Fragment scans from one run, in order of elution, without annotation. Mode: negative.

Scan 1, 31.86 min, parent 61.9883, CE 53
61.988 999

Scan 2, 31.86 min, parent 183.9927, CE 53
68.996 999
69.999 389
113.990 184
112.987 94
138.818 40
182.106 34
91.993 31

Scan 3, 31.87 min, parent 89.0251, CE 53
89.025 999
68.401 73
54.941 57

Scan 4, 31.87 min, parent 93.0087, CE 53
65.014 999
93.010 935
64.007 327
65.999 202
53.943 178

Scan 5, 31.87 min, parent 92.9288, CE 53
92.929 999
65.015 888
65.999 490
91.118 234

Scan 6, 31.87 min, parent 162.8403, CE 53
61.988 999
162.840 127
138.133 41
140.166 38
142.098 37
74.043 37
81.910 35
87.906 32

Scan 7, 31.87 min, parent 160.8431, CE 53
160.844 999
91.990 319
139.240 232
55.825 189

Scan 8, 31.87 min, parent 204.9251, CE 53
61.988 999
137.987 107
79.240 100
110.474 99
51.717 99
50.706 84

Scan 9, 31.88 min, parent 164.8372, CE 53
61.988 999
164.838 558
96.035 463
94.995 415

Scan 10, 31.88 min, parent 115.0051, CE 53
85.062 999
78.044 962
65.662 877
54.411 824

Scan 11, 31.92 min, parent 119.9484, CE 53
61.988 999

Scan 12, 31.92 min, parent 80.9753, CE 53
69.981 999
54.204 921
76.027 919

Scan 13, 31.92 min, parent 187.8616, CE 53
61.988 999
141.869 710
91.993 428
159.880 271
82.102 201
74.979 182
84.874 180
53.922 163

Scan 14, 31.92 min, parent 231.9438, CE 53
61.988 999
99.927 169
91.991 127
138.123 66
69.946 63

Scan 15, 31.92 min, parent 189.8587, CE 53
61.988 999
122.667 205
69.667 199
161.877 198
143.867 196
60.706 166

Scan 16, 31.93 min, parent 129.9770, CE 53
61.988 999
91.990 180
94.969 128
84.017 125

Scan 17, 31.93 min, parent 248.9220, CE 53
99.927 999
61.989 395
73.591 315

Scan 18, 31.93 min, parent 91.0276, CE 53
69.374 999
68.500 859

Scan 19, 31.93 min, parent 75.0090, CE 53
75.009 999
65.759 352
71.888 322
58.955 276
50.366 267
70.986 253
50.151 249

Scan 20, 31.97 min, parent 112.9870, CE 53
68.996 999

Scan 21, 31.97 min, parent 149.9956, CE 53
149.996 999
106.006 426
122.001 154
63.085 131
60.006 122
59.027 115

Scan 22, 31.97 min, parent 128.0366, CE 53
128.037 999
91.992 148
57.340 87
74.066 77
52.860 72
64.862 70

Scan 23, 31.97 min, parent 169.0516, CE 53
85.030 999
169.051 844
91.529 646
83.015 597
143.470 558
50.144 532
55.839 477

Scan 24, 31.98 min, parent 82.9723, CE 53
51.217 999

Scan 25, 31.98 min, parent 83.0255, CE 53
83.026 999
72.148 105
73.574 88
55.674 79
53.173 77
62.958 77

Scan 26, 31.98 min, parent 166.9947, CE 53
68.996 999
97.160 152
55.582 146

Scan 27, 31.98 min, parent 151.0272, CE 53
151.027 999
108.022 905
91.989 359
72.976 264

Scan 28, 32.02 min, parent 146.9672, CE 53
61.988 999

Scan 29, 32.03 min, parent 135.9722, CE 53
61.988 999
135.972 171
91.990 145
50.200 55
103.776 54

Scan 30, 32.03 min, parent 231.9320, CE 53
61.988 999
99.927 161
107.040 90
79.079 86
64.936 82
75.093 80
114.046 74
58.894 65

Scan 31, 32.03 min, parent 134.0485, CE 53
134.049 999
107.037 290
91.990 281
91.995 260
80.966 251
60.082 230
50.975 189

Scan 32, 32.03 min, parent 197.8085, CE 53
61.989 999
162.840 648
91.989 630
91.994 393
105.094 374

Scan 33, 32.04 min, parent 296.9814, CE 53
91.991 999
68.996 946
119.052 360
285.957 342
281.785 304

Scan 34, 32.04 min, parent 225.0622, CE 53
91.991 999
176.551 617
115.287 609
97.769 578
73.406 566
143.263 544
69.903 489
51.721 457

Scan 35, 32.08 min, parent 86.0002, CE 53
86.000 999
57.080 47
55.928 47
63.630 46
52.451 44

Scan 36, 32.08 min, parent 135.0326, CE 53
92.026 999
135.033 577
65.014 410
66.010 137
107.863 65
124.983 53

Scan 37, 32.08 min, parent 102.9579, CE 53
61.988 999
82.097 586
94.301 538
75.767 448
101.270 425
72.250 403

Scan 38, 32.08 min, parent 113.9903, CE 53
91.993 999
68.996 994
91.988 585
85.140 541
86.303 457
66.183 441
57.327 431
55.840 364

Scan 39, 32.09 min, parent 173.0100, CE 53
155.709 999
149.996 985
120.917 984
57.232 850
53.602 777
71.063 761

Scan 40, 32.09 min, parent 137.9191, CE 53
61.988 999
60.498 217
62.683 199

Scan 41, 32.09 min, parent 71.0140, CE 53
71.014 999
65.792 126

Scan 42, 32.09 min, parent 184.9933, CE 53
68.996 999
139.553 168
91.992 157
124.410 151
79.152 142
55.625 117
51.188 111

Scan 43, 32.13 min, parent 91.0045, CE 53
71.146 999
68.434 939
59.346 907
71.472 899

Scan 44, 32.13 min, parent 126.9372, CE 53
82.947 999
70.367 86
80.611 80
62.992 73

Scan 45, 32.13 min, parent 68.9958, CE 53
63.747 999

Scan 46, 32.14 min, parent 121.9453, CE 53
61.988 999
71.175 34
67.506 31
61.419 31

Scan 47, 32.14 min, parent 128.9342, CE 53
84.944 999
91.993 155
85.093 127
50.050 103

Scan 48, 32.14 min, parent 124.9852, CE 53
61.988 999
96.961 109
91.990 51
73.969 36

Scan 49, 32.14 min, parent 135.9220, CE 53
61.988 999
121.023 67
65.914 66
72.028 65
93.030 60
51.898 52

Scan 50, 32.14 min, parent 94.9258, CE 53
94.926 999
91.991 493
92.976 392
92.075 377

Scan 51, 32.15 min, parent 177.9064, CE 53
61.988 999
171.217 245
123.946 184
60.079 169
51.036 164

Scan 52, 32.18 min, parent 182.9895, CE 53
68.996 999
112.987 252

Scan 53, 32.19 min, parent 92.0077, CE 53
63.265 999
69.001 975
59.544 797
50.695 768

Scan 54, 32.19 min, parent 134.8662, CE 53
92.026 999
134.867 879
65.015 281
99.927 101
104.100 69
98.968 64

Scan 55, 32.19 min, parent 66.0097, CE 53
66.010 999
54.825 13
53.153 12

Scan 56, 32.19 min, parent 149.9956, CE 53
108.022 999
111.834 337
135.537 312
93.230 282
126.798 272
65.033 272
70.094 265
54.529 250

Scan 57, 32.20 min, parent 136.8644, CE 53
136.864 999
91.993 331
79.958 236
65.998 197

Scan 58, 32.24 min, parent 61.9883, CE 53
61.988 999

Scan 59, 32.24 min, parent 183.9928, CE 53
68.996 999
69.999 534
113.991 212
112.987 92
161.056 34
57.976 31

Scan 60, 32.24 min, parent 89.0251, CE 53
89.025 999
61.974 68

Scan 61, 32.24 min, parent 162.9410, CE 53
61.988 999

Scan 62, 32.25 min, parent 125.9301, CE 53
125.930 999
112.751 433
117.623 412
65.999 405
75.072 363
65.183 360
60.095 352
51.811 334

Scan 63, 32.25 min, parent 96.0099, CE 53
68.014 999
50.003 676
96.010 404
91.993 384
91.988 247

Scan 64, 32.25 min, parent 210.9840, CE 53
119.317 999
81.136 987
160.311 983
130.718 979
78.246 951
126.433 935
114.529 931
62.355 862
68.378 843
51.059 810
67.138 779
58.815 766

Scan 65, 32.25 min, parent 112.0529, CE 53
112.053 999
100.425 273
56.159 264
84.337 263
66.199 245
50.929 236

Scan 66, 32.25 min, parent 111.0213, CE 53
111.021 999
70.301 412
54.332 386
79.958 384
87.191 379
71.612 374

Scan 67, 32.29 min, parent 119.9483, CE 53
61.988 999

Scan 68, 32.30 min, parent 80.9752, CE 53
70.495 999
70.513 888
52.412 839

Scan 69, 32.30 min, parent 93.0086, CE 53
93.010 999
65.015 791
64.007 273

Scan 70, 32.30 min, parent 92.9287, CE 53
92.929 999
65.015 828
65.999 290
61.011 236

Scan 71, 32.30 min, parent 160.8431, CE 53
160.844 999
91.990 491
108.447 299
86.431 295
154.622 284
89.756 252
50.304 236

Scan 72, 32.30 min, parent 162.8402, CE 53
61.988 999
162.841 104
91.993 50
91.989 43

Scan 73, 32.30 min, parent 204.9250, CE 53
61.988 999
101.518 109
98.494 108
181.691 107
63.583 103
149.885 98
53.143 97
57.371 93
69.129 92
55.374 88

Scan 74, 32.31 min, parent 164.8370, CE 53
61.988 999
91.990 764
67.890 389
52.919 349

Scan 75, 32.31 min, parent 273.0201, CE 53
91.989 999
61.988 895
68.996 839
91.994 713
86.069 610
56.895 497

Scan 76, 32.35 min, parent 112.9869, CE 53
68.996 999

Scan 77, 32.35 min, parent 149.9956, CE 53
149.996 999
106.006 709
122.001 232
69.013 171

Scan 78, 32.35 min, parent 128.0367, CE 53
128.037 999
89.888 73
53.023 66
63.516 63
55.228 58

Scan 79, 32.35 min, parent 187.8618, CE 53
61.988 999
91.992 608
141.869 471
159.879 410
61.946 192
54.008 185

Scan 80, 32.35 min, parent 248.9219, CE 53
99.927 999
91.991 754
61.988 375
68.888 261

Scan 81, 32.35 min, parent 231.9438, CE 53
61.988 999
99.927 174
174.975 79
77.891 68
81.973 64

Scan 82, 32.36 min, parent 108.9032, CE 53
91.992 999
103.499 793
79.034 784
56.282 763
82.031 718
57.645 691
82.745 666
60.385 619

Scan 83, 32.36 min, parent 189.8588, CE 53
61.988 999
143.867 440
91.990 316
143.823 195
83.077 191

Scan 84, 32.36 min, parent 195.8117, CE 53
61.988 999
160.843 979
130.844 658
85.003 657
81.888 528

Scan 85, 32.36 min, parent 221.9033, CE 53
91.990 999
99.926 719
83.061 547
89.978 542
65.038 527
75.109 495

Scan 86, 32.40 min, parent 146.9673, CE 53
61.988 999

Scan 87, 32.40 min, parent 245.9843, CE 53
61.988 999

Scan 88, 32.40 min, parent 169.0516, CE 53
83.014 999
169.052 796
85.030 763
118.936 628

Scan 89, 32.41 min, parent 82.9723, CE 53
72.882 999
62.823 845
70.706 824

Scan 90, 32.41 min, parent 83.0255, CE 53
83.026 999
65.864 73

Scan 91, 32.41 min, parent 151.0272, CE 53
151.028 999
91.992 700
70.823 409
66.127 394
82.290 383
66.130 378
83.489 365
59.514 358

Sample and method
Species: Mus musculus
Mass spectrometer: Thermo Q Exactive Orbitrap
Time: 4 h after injection
Treatment: vehicle (saline)
Material: duodenum intestinal content
Run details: treatment group: Vehicle; chromatography: HILIC; Merck SeQuant ZIC-HILIC (150 x 2.1 mm, 5 µm); sample source: Intestinal content
Title: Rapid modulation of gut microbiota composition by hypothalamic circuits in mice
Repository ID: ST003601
